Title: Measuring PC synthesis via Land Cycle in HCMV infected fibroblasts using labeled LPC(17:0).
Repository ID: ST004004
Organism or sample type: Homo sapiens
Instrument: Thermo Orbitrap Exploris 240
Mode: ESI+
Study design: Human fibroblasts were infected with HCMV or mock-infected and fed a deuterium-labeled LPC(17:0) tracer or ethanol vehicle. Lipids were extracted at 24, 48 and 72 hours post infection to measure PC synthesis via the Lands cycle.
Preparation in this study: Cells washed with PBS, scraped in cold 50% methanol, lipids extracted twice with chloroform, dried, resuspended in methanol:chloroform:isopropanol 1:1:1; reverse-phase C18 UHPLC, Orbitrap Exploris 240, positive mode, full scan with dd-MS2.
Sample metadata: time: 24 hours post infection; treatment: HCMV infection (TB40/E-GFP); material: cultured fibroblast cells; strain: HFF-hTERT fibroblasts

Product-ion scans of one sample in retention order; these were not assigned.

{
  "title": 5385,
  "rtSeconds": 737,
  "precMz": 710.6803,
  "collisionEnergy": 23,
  "peak_mz": [109.0621,127.1268,228.9602,228.9720,449.2542,474.9136,497.3664,602.1118,683.8832],
  "intensity": [52.34,52.29,100.00,61.82,50.34,52.20,67.43,50.63,51.37]
}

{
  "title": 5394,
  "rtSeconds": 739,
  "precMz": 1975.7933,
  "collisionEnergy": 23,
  "peak_mz": [305.2449,673.5885,674.5919],
  "intensity": [5.77,100.00,50.98]
}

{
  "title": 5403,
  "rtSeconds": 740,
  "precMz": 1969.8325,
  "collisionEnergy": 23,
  "peak_mz": [228.9670,247.2415,258.1028,269.1635,290.9368,368.2804,369.3514,369.9690,370.3556,463.0074,576.8679,1114.6128,1625.9017,1716.0874],
  "intensity": [23.85,5.82,5.31,6.56,5.44,5.12,100.00,5.90,20.95,6.11,6.17,6.25,6.84,6.10]
}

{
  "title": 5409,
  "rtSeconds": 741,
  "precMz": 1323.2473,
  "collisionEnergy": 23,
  "peak_mz": [305.2449,369.3518,370.3545,371.3578,673.5881],
  "intensity": [6.44,2.96,3.18,2.17,100.00]
}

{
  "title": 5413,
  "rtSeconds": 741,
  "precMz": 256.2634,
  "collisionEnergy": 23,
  "peak_mz": [256.2631],
  "intensity": [100.00]
}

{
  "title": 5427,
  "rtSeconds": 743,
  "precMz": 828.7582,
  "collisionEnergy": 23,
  "peak_mz": [102.1278,141.9290,202.0890,228.9666,282.8803,322.9642,393.3058],
  "intensity": [100.00,19.32,36.55,38.67,25.49,21.03,22.97]
}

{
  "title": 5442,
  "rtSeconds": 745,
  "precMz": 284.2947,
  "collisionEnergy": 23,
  "peak_mz": [284.2944],
  "intensity": [100.00]
}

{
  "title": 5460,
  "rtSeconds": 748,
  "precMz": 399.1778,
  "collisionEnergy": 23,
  "peak_mz": [116.1068,127.1115,134.1174,228.9666,380.3530,381.3554,399.1775],
  "intensity": [1.19,0.73,1.17,0.59,0.64,0.79,100.00]
}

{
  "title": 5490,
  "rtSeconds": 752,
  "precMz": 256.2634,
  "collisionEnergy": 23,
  "peak_mz": [256.2632],
  "intensity": [100.00]
}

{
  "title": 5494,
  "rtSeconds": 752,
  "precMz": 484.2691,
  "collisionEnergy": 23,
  "peak_mz": [89.0593,131.9377,195.0466,378.2141,399.1790,467.3571,484.2745],
  "intensity": [5.04,4.17,5.68,4.20,14.90,13.42,100.00]
}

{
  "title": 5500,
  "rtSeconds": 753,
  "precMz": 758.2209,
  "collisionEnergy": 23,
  "peak_mz": [80.1039,149.0452,184.0734,221.0847,225.0429,239.0954,255.1875,281.0512,286.1580,295.1037,299.0617,338.1758,341.0182,355.0692,359.0281,369.1210,415.0372,429.0885,503.1075,675.3505,703.2020,758.2207],
  "intensity": [4.09,11.91,15.84,16.91,9.78,15.82,3.66,47.71,3.91,5.91,100.00,3.57,14.87,33.69,36.57,4.99,41.43,62.99,50.93,3.67,3.44,6.54]
}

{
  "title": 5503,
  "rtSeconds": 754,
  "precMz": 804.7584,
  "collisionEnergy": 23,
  "peak_mz": [102.1279,202.0892,228.9594,228.9719,241.2525,637.6531],
  "intensity": [100.00,42.21,32.06,40.33,25.46,25.12]
}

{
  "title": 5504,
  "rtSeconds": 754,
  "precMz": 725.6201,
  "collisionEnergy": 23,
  "peak_mz": [357.2764,725.6193],
  "intensity": [11.96,100.00]
}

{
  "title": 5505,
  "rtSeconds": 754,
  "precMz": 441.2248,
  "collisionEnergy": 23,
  "peak_mz": [121.0227,212.8822,228.9578,228.9725,441.2244],
  "intensity": [0.60,0.53,0.78,1.03,100.00]
}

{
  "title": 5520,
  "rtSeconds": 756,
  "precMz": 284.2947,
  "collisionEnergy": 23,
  "peak_mz": [284.2946],
  "intensity": [100.00]
}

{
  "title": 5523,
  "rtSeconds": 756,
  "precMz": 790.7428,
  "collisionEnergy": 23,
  "peak_mz": [88.1124,90.0829,105.9399,184.0736,202.0892,218.8514,228.9694,299.3746,321.8763,331.0122,412.0902,440.1634,491.3748,493.3901,605.5490,775.2380],
  "intensity": [12.84,9.83,9.75,22.22,17.20,10.07,23.24,10.30,9.53,10.34,11.00,12.05,13.70,11.66,100.00,11.09]
}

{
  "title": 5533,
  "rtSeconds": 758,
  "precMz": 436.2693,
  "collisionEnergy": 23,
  "peak_mz": [68.1006,75.9475,110.0349,202.0893,226.2769,228.9686],
  "intensity": [33.42,30.71,36.04,68.21,39.01,100.00]
}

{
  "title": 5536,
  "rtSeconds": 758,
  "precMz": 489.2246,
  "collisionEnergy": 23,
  "peak_mz": [228.9662,258.8015,307.2386,375.7263,377.1873,400.9860,433.2516,489.2250],
  "intensity": [1.04,0.82,0.82,0.70,2.02,1.06,2.31,100.00]
}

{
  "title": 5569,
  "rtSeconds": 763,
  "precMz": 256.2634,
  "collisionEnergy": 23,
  "peak_mz": [256.2631],
  "intensity": [100.00]
}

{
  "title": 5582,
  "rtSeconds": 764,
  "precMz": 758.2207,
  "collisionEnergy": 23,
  "peak_mz": [96.0004,149.0450,149.8295,165.0838,167.0555,184.0738,197.1892,221.0849,225.0435,228.9670,239.0955,281.0516,295.1032,299.0619,326.2216,341.0183,355.0702,359.0289,415.0358,429.0886,503.1074,758.2211],
  "intensity": [3.99,10.61,4.11,4.03,6.79,15.62,4.04,18.58,8.58,13.17,15.42,42.38,4.99,100.00,4.46,14.60,36.13,37.94,37.74,59.96,55.86,9.03]
}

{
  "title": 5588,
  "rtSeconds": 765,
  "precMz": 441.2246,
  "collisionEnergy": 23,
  "peak_mz": [64.9772,75.8917,228.9622,228.9754,327.2746,441.2245],
  "intensity": [0.55,0.52,1.10,0.88,0.51,100.00]
}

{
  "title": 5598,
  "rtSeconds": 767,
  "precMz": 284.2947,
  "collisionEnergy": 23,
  "peak_mz": [284.2946],
  "intensity": [100.00]
}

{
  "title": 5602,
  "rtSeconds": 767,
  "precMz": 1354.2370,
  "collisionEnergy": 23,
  "peak_mz": [202.0893,213.0175,279.3412,586.2135,675.6039,701.6196,702.6226,960.4090,1299.3026],
  "intensity": [12.65,6.56,9.09,7.92,9.76,100.00,94.48,8.16,9.35]
}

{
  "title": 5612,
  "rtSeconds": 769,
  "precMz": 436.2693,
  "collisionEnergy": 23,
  "peak_mz": [62.9927,63.9627,72.8837,142.0570,149.8744,180.1572,228.9581,228.9703,339.7081,399.4134],
  "intensity": [41.31,46.12,51.32,39.36,40.28,47.71,55.76,100.00,38.72,38.96]
}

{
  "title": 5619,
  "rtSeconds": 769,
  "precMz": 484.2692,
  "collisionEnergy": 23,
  "peak_mz": [51.9143,52.9932,60.0571,79.9213,105.8569,107.9669,133.0862,178.0018,202.0893,228.9677,229.2162,267.1796,399.1780,439.2090,467.3593,484.2746],
  "intensity": [3.40,4.05,4.05,3.86,3.64,9.01,5.79,4.39,7.45,5.83,7.27,4.52,17.55,4.57,7.59,100.00]
}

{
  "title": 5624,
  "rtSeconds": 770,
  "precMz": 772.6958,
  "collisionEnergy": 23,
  "peak_mz": [184.0733,192.1413,202.0893,281.7512,308.8942,369.3517,611.8886],
  "intensity": [48.39,29.64,57.13,30.52,32.03,100.00,28.76]
}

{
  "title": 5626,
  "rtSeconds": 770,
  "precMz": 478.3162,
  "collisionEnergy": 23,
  "peak_mz": [63.0174,73.9431,124.0836,139.0051,163.9066,202.0893,217.2147,247.0759,278.2536],
  "intensity": [54.83,52.88,57.18,45.68,50.34,100.00,49.49,52.15,50.44]
}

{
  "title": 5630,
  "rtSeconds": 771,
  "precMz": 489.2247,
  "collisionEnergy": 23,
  "peak_mz": [66.9689,73.0228,89.8810,172.8612,201.7793,202.0893,228.9620,285.1701,377.1882,418.9991,433.2513,440.7895,489.2255],
  "intensity": [0.69,0.66,0.64,0.80,0.71,1.39,0.75,0.68,2.43,0.94,1.99,0.75,100.00]
}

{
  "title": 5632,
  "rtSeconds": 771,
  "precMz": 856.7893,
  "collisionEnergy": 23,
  "peak_mz": [102.1276,134.1270,152.9558,411.2880,449.0531,554.9938,769.4737,818.9503],
  "intensity": [100.00,21.86,17.49,18.77,17.16,20.92,34.59,21.19]
}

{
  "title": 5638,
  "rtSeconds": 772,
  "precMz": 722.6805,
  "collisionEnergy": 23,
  "peak_mz": [105.9197,176.0465,202.0893,256.0694,316.6678,347.0032,463.8266,626.3441,663.4567],
  "intensity": [54.74,53.56,100.00,57.08,50.05,54.20,59.03,65.53,77.69]
}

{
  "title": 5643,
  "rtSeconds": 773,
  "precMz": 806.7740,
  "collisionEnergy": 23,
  "peak_mz": [102.1275,117.9972,202.0891,228.9635,228.9762,284.2012,305.7923,545.9970,559.2207],
  "intensity": [37.11,32.74,43.16,100.00,33.15,37.65,31.32,29.69,32.54]
}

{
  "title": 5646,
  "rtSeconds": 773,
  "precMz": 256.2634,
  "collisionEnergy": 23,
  "peak_mz": [256.2631],
  "intensity": [100.00]
}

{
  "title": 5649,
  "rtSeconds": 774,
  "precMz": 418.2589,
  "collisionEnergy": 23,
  "peak_mz": [57.8991,185.8744,228.9676,392.8362,418.2585],
  "intensity": [34.50,38.09,100.00,38.28,40.60]
}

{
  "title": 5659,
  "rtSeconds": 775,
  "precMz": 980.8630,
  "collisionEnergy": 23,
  "peak_mz": [102.1278,202.0891,221.0847,223.0634,228.9675,281.0520,287.2368,295.1046,299.0616,355.0703,359.0289,429.0893,607.5639,627.5318,629.5497,631.5677,633.5823,653.5471,657.5790,659.5977,679.5618,707.5997],
  "intensity": [100.00,10.07,19.75,14.06,20.01,12.24,8.14,8.91,19.78,41.70,16.91,20.70,12.56,8.20,27.44,10.39,9.03,9.47,32.67,21.83,33.03,8.98]
}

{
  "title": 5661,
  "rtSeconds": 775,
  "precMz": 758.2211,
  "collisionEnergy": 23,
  "peak_mz": [101.0534,138.0197,149.0451,184.0731,205.2184,221.0848,225.0432,228.9663,239.0956,281.0508,295.1032,299.0617,341.0183,355.0697,356.0717,359.0290,415.0369,429.0888,485.8104,503.1076,534.9541,758.2214],
  "intensity": [4.86,4.73,10.25,21.09,4.52,15.99,12.61,17.61,10.89,40.99,9.19,100.00,16.32,39.99,5.78,38.55,43.07,65.82,5.03,51.71,4.59,10.06]
}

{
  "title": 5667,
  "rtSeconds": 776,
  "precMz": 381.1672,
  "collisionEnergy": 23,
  "peak_mz": [60.9485,76.9794,78.1042,154.0889,228.9691,242.7819,254.2225,355.9329,381.1671],
  "intensity": [0.63,0.65,0.55,0.77,1.42,0.61,0.64,0.68,100.00]
}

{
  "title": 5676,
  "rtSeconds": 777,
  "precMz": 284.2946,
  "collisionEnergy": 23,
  "peak_mz": [284.2945],
  "intensity": [100.00]
}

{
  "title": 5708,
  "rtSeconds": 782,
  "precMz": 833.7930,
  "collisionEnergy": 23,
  "peak_mz": [100.9153,102.1278,182.8570,202.0776,221.0842,228.9614,228.9736,239.0949,281.0516,299.0625,318.0919,355.0699,356.0705,357.0672,415.0379,429.0897,718.5369,785.4492],
  "intensity": [12.52,100.00,11.35,71.44,23.63,26.78,17.93,22.02,25.76,29.49,13.04,96.00,69.19,26.86,15.32,20.47,15.70,13.04]
}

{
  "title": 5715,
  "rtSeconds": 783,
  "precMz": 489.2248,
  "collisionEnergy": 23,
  "peak_mz": [57.0524,148.0550,198.9476,228.9597,229.1680,376.3973,377.1872,413.8158,433.2499,485.9298,489.2253],
  "intensity": [0.76,1.20,0.81,1.38,0.70,0.78,1.59,0.76,1.85,0.78,100.00]
}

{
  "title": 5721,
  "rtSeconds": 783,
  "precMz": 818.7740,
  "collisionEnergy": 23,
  "peak_mz": [127.9209,146.0495,198.1337,219.9281,273.2335,361.9886],
  "intensity": [90.67,88.13,90.23,100.00,84.08,86.77]
}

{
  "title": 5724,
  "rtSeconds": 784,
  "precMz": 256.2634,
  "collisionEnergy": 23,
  "peak_mz": [256.2632],
  "intensity": [100.00]
}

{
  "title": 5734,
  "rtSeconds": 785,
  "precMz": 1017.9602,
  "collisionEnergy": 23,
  "peak_mz": [149.0448,221.0845,223.0638,225.0431,239.0955,281.0511,295.1027,299.0618,300.0620,306.1223,341.0189,355.0699,356.0713,357.0688,359.0281,360.0316,371.1015,415.0372,421.3756,429.0881,430.0911,504.1090],
  "intensity": [19.48,40.97,14.16,21.53,24.72,19.48,10.31,50.49,6.56,6.01,11.19,100.00,20.24,7.84,28.93,9.60,16.96,17.76,5.82,35.33,13.46,7.73]
}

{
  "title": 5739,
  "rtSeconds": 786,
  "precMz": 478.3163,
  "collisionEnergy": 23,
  "peak_mz": [62.0231,110.0892,115.0157,228.9583,228.9714,263.2884],
  "intensity": [41.97,43.12,52.64,76.17,100.00,41.38]
}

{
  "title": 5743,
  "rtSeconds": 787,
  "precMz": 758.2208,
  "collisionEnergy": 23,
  "peak_mz": [149.0450,167.0563,184.0737,198.0310,202.0893,221.0845,225.0430,239.0954,239.1105,280.9813,281.0507,295.1040,299.0615,323.8101,341.0179,355.0704,359.0282,415.0370,429.0886,503.1072,529.2538,758.2203],
  "intensity": [14.04,6.16,12.40,4.86,9.75,25.00,9.30,19.64,4.23,5.11,50.59,7.75,100.00,5.16,13.48,43.58,45.70,40.38,69.82,57.76,4.87,9.16]
}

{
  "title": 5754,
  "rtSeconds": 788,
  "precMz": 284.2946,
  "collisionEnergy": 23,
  "peak_mz": [284.2945],
  "intensity": [100.00]
}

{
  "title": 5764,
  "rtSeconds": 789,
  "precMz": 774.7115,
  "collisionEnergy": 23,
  "peak_mz": [184.0730,202.0893,228.9721,287.1368,302.2938,306.2452,369.3501,419.5000,524.6750],
  "intensity": [100.00,75.19,52.03,41.71,42.17,60.23,70.20,50.17,43.94]
}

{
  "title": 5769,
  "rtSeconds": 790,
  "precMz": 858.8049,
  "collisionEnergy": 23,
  "peak_mz": [102.1277,153.1957,185.7862,228.9632,228.9756,240.9125,270.7043,276.9920,400.9049,592.9254,684.2097,771.8518],
  "intensity": [100.00,12.05,12.63,26.37,16.35,12.73,15.45,14.79,13.76,14.21,14.77,15.06]
}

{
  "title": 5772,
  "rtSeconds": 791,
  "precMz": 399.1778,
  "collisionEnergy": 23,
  "peak_mz": [116.1070,134.1175,380.3521,381.3555,399.1776],
  "intensity": [1.32,1.55,0.59,0.55,100.00]
}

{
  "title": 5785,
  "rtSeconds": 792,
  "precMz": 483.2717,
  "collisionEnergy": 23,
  "peak_mz": [57.0823,89.0597,107.9668,399.1771,467.3590],
  "intensity": [17.08,28.83,34.72,100.00,54.64]
}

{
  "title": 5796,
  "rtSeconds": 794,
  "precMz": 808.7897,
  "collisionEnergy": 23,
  "peak_mz": [102.1279,166.1928,184.0736,202.0894,218.7801,506.2356],
  "intensity": [100.00,31.32,53.76,53.81,33.67,35.84]
}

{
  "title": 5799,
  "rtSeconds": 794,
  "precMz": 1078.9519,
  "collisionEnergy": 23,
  "peak_mz": [112.8090,115.5181,145.6172,209.9640,216.3260,268.1990,802.9272],
  "intensity": [84.57,89.75,88.09,87.40,100.00,93.95,91.02]
}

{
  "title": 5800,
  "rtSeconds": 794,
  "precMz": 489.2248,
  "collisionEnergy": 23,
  "peak_mz": [86.9153,101.0283,133.9120,238.2292,244.8703,253.0728,257.1397,276.2889,307.2765,377.1869,433.2504,489.2252],
  "intensity": [0.84,0.66,0.66,0.73,0.66,0.61,0.64,0.77,0.67,1.26,1.72,100.00]
}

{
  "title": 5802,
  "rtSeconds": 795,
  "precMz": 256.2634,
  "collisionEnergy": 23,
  "peak_mz": [256.2631],
  "intensity": [100.00]
}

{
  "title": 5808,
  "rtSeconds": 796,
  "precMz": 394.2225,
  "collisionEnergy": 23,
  "peak_mz": [88.8648,202.0781,228.9598,228.9714],
  "intensity": [21.29,100.00,14.96,30.46]
}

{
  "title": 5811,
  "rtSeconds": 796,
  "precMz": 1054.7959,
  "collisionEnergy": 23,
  "peak_mz": [202.0774,221.0843,223.0640,225.0435,228.9701,239.0951,281.0510,282.0522,295.1034,297.0822,299.0614,301.0594,355.0702,356.0700,357.0692,359.0287,369.1237,371.1018,429.0892,430.0895,431.0876,505.1056],
  "intensity": [31.67,43.21,19.96,19.97,16.49,22.28,27.51,10.58,22.24,10.13,37.92,7.76,100.00,41.11,23.96,11.60,9.80,16.04,42.58,26.27,15.26,8.39]
}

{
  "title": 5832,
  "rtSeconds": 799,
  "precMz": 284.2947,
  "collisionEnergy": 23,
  "peak_mz": [284.2944],
  "intensity": [100.00]
}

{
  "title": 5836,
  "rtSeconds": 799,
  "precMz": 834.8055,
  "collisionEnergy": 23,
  "peak_mz": [102.1279,149.0451,220.8383,221.0846,235.2577,283.0476,299.0621,355.0692,356.0707,357.0681,358.0677,437.3427,632.5159,649.5353,747.4897],
  "intensity": [49.34,20.84,21.34,23.41,21.63,21.37,48.41,100.00,77.34,85.69,28.47,18.66,21.88,24.48,52.15]
}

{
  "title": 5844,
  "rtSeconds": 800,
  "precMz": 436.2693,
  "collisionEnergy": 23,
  "peak_mz": [84.0910,137.1569,202.0660,228.9654],
  "intensity": [47.07,54.00,100.00,92.14]
}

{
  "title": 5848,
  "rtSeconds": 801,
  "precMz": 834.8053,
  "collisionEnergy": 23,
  "peak_mz": [102.1278,103.0105,202.0892,355.0707,357.0677,431.0868,448.2218,748.4889],
  "intensity": [37.21,32.50,44.60,70.61,100.00,38.01,42.65,35.23]
}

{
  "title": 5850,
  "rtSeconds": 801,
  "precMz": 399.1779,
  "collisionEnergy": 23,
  "peak_mz": [57.0699,116.1071,127.1117,134.1172,380.3520,399.1773],
  "intensity": [0.58,1.32,0.55,1.30,0.79,100.00]
}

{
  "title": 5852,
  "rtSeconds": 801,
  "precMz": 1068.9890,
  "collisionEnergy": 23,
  "peak_mz": [202.0892,228.9592,246.2933,352.4336,681.3451,1001.2024],
  "intensity": [73.00,100.00,43.24,47.71,45.07,41.38]
}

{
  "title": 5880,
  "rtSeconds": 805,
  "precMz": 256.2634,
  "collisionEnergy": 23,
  "peak_mz": [256.2632],
  "intensity": [100.00]
}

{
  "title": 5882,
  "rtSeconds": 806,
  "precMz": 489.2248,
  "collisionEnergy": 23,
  "peak_mz": [72.9853,113.1543,114.9602,140.8785,228.9663,324.8751,377.1882,407.7733,418.9962,433.2516,489.2251],
  "intensity": [0.61,0.63,0.65,0.74,1.41,0.59,0.87,0.69,0.63,2.04,100.00]
}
